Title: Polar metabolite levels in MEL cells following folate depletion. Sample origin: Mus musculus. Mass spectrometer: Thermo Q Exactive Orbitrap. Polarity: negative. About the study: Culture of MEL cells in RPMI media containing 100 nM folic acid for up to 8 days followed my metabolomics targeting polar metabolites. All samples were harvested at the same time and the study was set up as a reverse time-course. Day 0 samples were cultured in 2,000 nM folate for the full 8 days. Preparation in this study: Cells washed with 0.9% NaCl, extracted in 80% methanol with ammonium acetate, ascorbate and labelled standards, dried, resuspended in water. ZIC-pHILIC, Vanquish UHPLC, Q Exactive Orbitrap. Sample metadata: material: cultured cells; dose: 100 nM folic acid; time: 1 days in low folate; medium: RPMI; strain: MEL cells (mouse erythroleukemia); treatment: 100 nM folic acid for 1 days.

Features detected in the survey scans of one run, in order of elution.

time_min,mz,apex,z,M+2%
10.83,467.046,8.4e4,-,-
10.83,152.036,7.7e4,-,-
10.83,198.918,7.6e4,-,-
10.83,115.077,7.2e4,-,-
10.83,261.039,7.0e4,-,-
10.83,137.036,6.6e4,-,-
10.83,362.023,5.9e4,-,-
10.83,156.949,4.9e4,-,-
10.83,96.944,4.2e4,-,-
10.85,512.824,4.3e4,-,-
10.87,350.042,2.8e5,-,-
10.87,345.024,2.4e5,-,-
10.87,254.914,2.2e5,-,-
10.87,133.065,2.1e5,-,-
10.87,403.557,2.0e5,2,-
10.87,254.698,1.9e5,3,-
10.87,379.030,1.6e5,-,-
10.87,136.962,1.5e5,-,-
10.87,266.968,1.4e5,-,-
10.87,386.018,1.1e5,-,-
10.87,96.973,9.2e4,-,-
10.87,221.061,9.0e4,-,-
10.87,137.027,8.3e4,-,-
10.87,401.017,8.3e4,-,-
10.87,270.987,8.0e4,-,-
10.87,314.994,6.7e4,-,-
10.87,114.937,6.0e4,-,-
10.87,297.154,5.6e4,-,-
10.87,336.328,5.1e4,-,-
10.87,118.051,4.5e4,-,-
10.87,505.075,2.5e4,-,-
10.90,332.032,3.6e5,-,-
10.90,133.055,2.8e5,-,-
10.90,230.992,2.1e5,-,-
10.90,377.014,1.9e5,-,-
10.90,303.013,1.8e5,-,-
10.90,252.974,1.4e5,-,-
10.90,72.993,1.4e5,-,-
10.90,98.974,1.4e5,-,-
10.90,549.064,1.3e5,-,-
10.90,323.063,1.3e5,-,-
10.90,129.056,1.3e5,-,-
10.90,133.007,1.3e5,-,-
10.90,159.011,1.2e5,-,-
10.90,256.237,1.2e5,-,-
10.90,338.990,9.9e4,-,-
10.90,127.898,8.9e4,-,-
10.90,852.116,8.6e4,-,-
10.90,459.034,8.5e4,-,-
10.90,157.087,7.3e4,-,-
10.90,272.948,7.2e4,-,-
10.90,177.005,6.9e4,-,-
10.90,348.038,6.7e4,-,-
10.90,129.092,6.4e4,-,-
10.90,350.053,5.9e4,-,-
10.90,130.015,5.4e4,-,-
10.90,113.036,5.4e4,-,-
10.90,87.045,5.1e4,-,-
10.90,355.042,4.2e4,-,-
10.90,503.059,3.1e4,-,-
10.94,316.037,5.6e5,-,-
10.94,308.993,4.9e5,-,-
10.94,348.027,3.2e5,-,-
10.94,154.997,2.3e5,-,-
10.94,316.955,1.9e5,-,-
10.94,98.025,1.4e5,-,-
10.94,142.051,1.3e5,-,-
10.94,238.977,1.3e5,-,-
10.94,325.042,1.2e5,-,-
10.94,119.017,1.0e5,-,-
10.94,401.031,7.1e4,-,-
10.94,188.021,7.0e4,-,-
10.94,505.043,5.1e4,-,-
10.98,442.088,3.0e5,-,-
10.98,133.008,2.8e5,-,-
10.98,321.064,1.9e5,-,-
10.98,235.992,1.4e5,-,-
10.98,199.002,1.3e5,-,-
10.98,125.901,1.2e5,-,-
10.98,445.054,7.9e4,-,-
10.98,431.041,7.7e4,-,-
10.98,579.075,7.3e4,-,-
11.02,161.046,1.9e5,-,-
11.02,314.966,1.7e5,-,-
11.02,465.066,1.5e5,-,-
11.02,130.051,1.4e5,-,-
11.02,818.006,5.9e4,-,-
11.02,208.987,3.9e4,-,-
11.02,509.017,3.3e4,-,-
11.06,506.021,4.6e5,-,-
11.06,549.939,3.1e5,1,-
11.06,587.981,2.0e5,1,-
11.06,641.916,1.8e5,-,-
11.06,74.994,1.8e5,-,-
11.06,796.035,1.6e5,-,-
11.06,307.032,1.2e5,-,-
11.06,156.944,1.2e5,-,-
11.06,136.950,1.2e5,-,-
11.06,265.148,1.1e5,-,-
11.06,513.975,8.6e4,-,-
